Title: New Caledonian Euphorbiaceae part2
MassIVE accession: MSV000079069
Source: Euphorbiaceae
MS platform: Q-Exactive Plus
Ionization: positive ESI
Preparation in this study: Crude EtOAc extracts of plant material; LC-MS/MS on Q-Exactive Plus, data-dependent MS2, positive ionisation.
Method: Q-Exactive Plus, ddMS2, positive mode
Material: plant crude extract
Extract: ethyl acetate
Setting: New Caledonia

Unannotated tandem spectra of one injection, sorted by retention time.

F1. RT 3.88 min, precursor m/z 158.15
55.935[20] 57.071[9] 72.938[3] 76.934[2] 78.998[20] 88.969[3] 90.948[4] 97.008[28]
102.092[33] 106.992[100] 107.951[4] 114.972[3] 117.935[2] 117.960[7] 125.003[95] 128.951[25]
130.008[2] 135.945[12] 146.961[6] 153.956[4] 158.154[71]

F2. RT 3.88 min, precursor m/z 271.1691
81.070[9] 95.086[26] 109.101[16] 137.060[15] 145.065[12] 151.075[10] 159.080[10] 163.075[95]
175.075[13] 177.091[100] 187.075[11] 189.091[17] 191.107[13] 201.091[37] 211.112[16] 215.107[33]
225.163[12] 228.112[9] 229.122[33] 242.130[15] 253.159[20] 271.169[61]

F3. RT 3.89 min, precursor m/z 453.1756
55.055[9] 63.897[4] 83.050[16] 111.044[22] 113.060[3] 127.075[8] 129.055[2] 133.028[3]
137.059[2] 149.023[32] 155.070[93] 156.074[4] 175.039[2] 177.054[2] 193.049[100] 194.053[5]
237.076[33] 238.079[2] 255.086[13] 281.102[21] 365.121[3] 409.149[4]

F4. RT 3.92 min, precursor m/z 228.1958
55.055[15] 67.055[31] 69.070[26] 81.070[42] 83.086[33] 85.065[4] 91.055[4] 93.070[9]
95.086[100] 97.065[4] 97.102[19] 105.070[4] 107.086[3] 109.101[58] 111.081[4] 119.086[11]
123.117[8] 133.101[14] 142.950[4] 175.148[19] 193.159[4] 210.185[3]

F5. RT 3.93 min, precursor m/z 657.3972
95.917[5] 129.846[4] 185.042[100] 203.072[5] 283.961[5] 454.061[5] 495.347[38] 657.397[87]

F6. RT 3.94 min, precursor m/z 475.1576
59.919[1] 65.994[1] 95.086[1] 96.969[1] 102.119[1] 165.954[1] 463.457[1] 475.157[100]

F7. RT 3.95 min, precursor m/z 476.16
95.086[14] 121.101[8] 149.133[7] 476.158[100]

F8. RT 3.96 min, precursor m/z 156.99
53.940[4] 61.011[3] 72.938[4] 74.938[30] 78.997[16] 92.948[11] 95.049[4] 97.008[31]
102.092[5] 105.045[2] 106.992[82] 110.072[4] 113.964[4] 114.967[3] 115.964[100] 116.005[4]
116.973[3] 125.003[92] 126.955[6] 133.949[3] 133.974[19] 144.966[2]

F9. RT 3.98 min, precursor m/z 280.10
149.023[14] 201.046[30] 202.050[5] 219.057[92] 220.060[18] 280.096[100]

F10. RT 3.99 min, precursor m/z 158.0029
55.935[15] 72.938[2] 74.938[6] 76.933[2] 78.997[21] 88.969[3] 90.948[3] 95.049[3]
97.008[28] 102.092[9] 106.992[100] 107.951[3] 114.971[2] 115.964[16] 117.959[6] 125.002[90]
128.951[19] 133.974[2] 135.945[9] 146.961[4] 153.956[2]

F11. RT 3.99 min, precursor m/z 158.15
55.935[20] 57.071[2] 63.003[2] 72.938[3] 76.933[3] 78.997[20] 88.969[3] 90.948[5]
95.050[3] 97.008[31] 102.092[9] 106.992[100] 107.951[4] 114.972[3] 117.960[8] 125.003[100]
128.951[24] 130.008[2] 135.945[13] 146.961[8] 153.956[4] 158.154[18]

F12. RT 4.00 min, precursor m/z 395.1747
98.097[100] 182.154[15] 311.117[49]

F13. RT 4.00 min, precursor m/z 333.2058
95.086[6] 107.086[9] 111.081[27] 131.086[6] 143.086[17] 145.101[14] 157.101[24] 159.117[19]
163.075[7] 173.132[16] 187.148[9] 188.119[16] 199.148[32] 201.163[64] 227.179[22] 245.189[49]
267.174[100] 268.177[6] 282.196[7] 287.201[9] 300.208[56] 333.203[6]

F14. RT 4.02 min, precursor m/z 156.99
53.940[4] 61.011[3] 72.938[4] 73.938[2] 74.938[31] 78.997[16] 92.948[10] 95.049[2]
97.008[29] 102.091[3] 106.992[79] 110.071[4] 113.964[3] 114.966[4] 115.964[100] 116.005[3]
116.972[3] 125.002[92] 126.955[6] 133.950[3] 133.974[17]

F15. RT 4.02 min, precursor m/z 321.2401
59.953[3] 63.978[37] 63.982[17] 111.113[3] 121.101[4] 321.239[100]

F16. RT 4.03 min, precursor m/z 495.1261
63.904[100] 87.955[5] 254.780[6] 441.485[6] 495.126[67]

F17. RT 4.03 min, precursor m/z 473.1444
131.049[2] 133.029[4] 149.023[100] 150.026[5] 175.039[16] 193.049[53] 194.053[3] 219.066[4]
263.091[3] 341.065[53] 342.069[7] 343.079[2] 359.076[29] 360.080[5] 385.091[57] 386.094[8]
429.118[22] 430.120[3] 473.144[5]

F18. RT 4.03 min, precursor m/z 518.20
106.872[11] 137.930[12] 186.135[11] 292.156[10] 355.186[100] 356.191[26] 368.452[12] 385.089[14]
473.146[16]

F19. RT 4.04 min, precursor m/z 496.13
63.933[100] 88.053[5] 109.101[7] 193.048[9] 322.960[6] 348.735[7] 496.127[39]

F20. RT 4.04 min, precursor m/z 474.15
131.049[2] 133.028[2] 149.023[100] 150.026[13] 175.039[16] 176.042[2] 177.054[2] 193.049[52]
194.053[10] 219.065[4] 313.177[4] 341.065[47] 342.068[15] 343.074[3] 359.075[23] 360.078[8]
385.091[46] 386.095[20] 429.118[16] 430.120[10] 474.145[3]

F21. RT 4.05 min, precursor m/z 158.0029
55.935[13] 63.003[2] 72.938[3] 74.938[6] 78.998[20] 88.969[3] 90.948[4] 97.008[29]
102.092[6] 106.992[100] 107.951[3] 115.964[17] 117.960[6] 125.003[93] 128.951[17] 130.008[2]
135.945[8] 146.961[4] 153.956[3]

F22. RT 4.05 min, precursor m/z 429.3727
81.070[55] 93.070[17] 95.086[100] 105.070[13] 107.086[32] 109.101[79] 119.086[16] 121.101[51]
123.117[33] 133.101[15] 135.117[46] 147.117[25] 149.132[56] 161.132[32] 163.148[30] 175.148[29]
177.163[24] 189.164[24] 191.179[16] 201.164[12] 203.179[26] 217.195[13]

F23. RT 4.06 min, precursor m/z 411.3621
81.070[51] 93.070[25] 95.086[100] 105.070[22] 107.086[37] 109.101[75] 119.086[21] 121.101[54]
123.117[24] 133.101[20] 135.117[40] 147.117[33] 149.132[46] 161.132[44] 163.148[36] 173.132[13]
175.148[28] 177.164[16] 189.164[21] 201.164[13] 203.180[19] 217.195[17]

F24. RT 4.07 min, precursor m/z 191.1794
55.055[7] 57.071[5] 61.011[8] 63.931[18] 67.055[9] 69.071[13] 79.055[8] 81.070[32]
83.086[8] 93.070[24] 95.086[100] 97.101[7] 105.963[15] 107.086[28] 109.101[41] 121.101[35]
123.117[11] 135.117[76] 149.133[16] 150.951[6] 163.027[9] 191.179[51]

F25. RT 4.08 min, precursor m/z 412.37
63.947[21] 63.951[19] 67.055[19] 69.070[14] 81.070[59] 93.070[30] 95.086[100] 105.070[23]
107.086[46] 109.101[74] 119.086[24] 121.101[59] 123.117[23] 133.101[27] 135.117[53] 147.117[31]
149.132[44] 161.132[44] 163.148[30] 175.148[31] 177.164[19] 203.179[16]

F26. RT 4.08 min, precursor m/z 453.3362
81.070[8] 93.070[4] 95.086[21] 107.086[11] 109.101[17] 114.091[4] 119.086[12] 121.101[10]
123.117[12] 133.101[12] 135.117[17] 145.101[7] 147.117[14] 161.132[10] 185.132[100] 186.136[8]
187.148[24] 189.164[15] 199.147[15] 201.163[10] 203.179[16] 407.329[14]

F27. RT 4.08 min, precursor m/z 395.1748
95.086[2] 98.097[100] 149.133[2] 182.154[15] 311.116[50]

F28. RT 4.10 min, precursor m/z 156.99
53.940[4] 61.011[3] 72.938[4] 74.938[30] 78.997[15] 92.948[10] 97.008[27] 106.992[75]
110.072[3] 113.964[4] 114.966[3] 115.964[100] 116.972[2] 125.003[87] 126.955[6] 133.950[3]
133.975[20]

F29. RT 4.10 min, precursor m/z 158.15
55.935[19] 72.938[3] 76.933[3] 78.997[19] 88.969[3] 90.948[4] 97.008[34] 102.092[6]
106.992[95] 107.951[4] 114.972[3] 117.960[9] 125.002[100] 128.951[23] 130.008[2] 135.945[12]
146.961[6] 148.018[2] 153.956[3] 158.154[12]

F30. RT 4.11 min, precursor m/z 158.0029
55.935[13] 63.003[2] 72.938[2] 74.938[6] 76.933[2] 78.997[19] 90.948[3] 97.008[29]
102.091[5] 106.992[100] 107.950[3] 115.964[16] 117.960[6] 125.002[93] 128.951[16] 130.008[2]
133.974[2] 135.945[8] 146.961[4] 153.956[3]
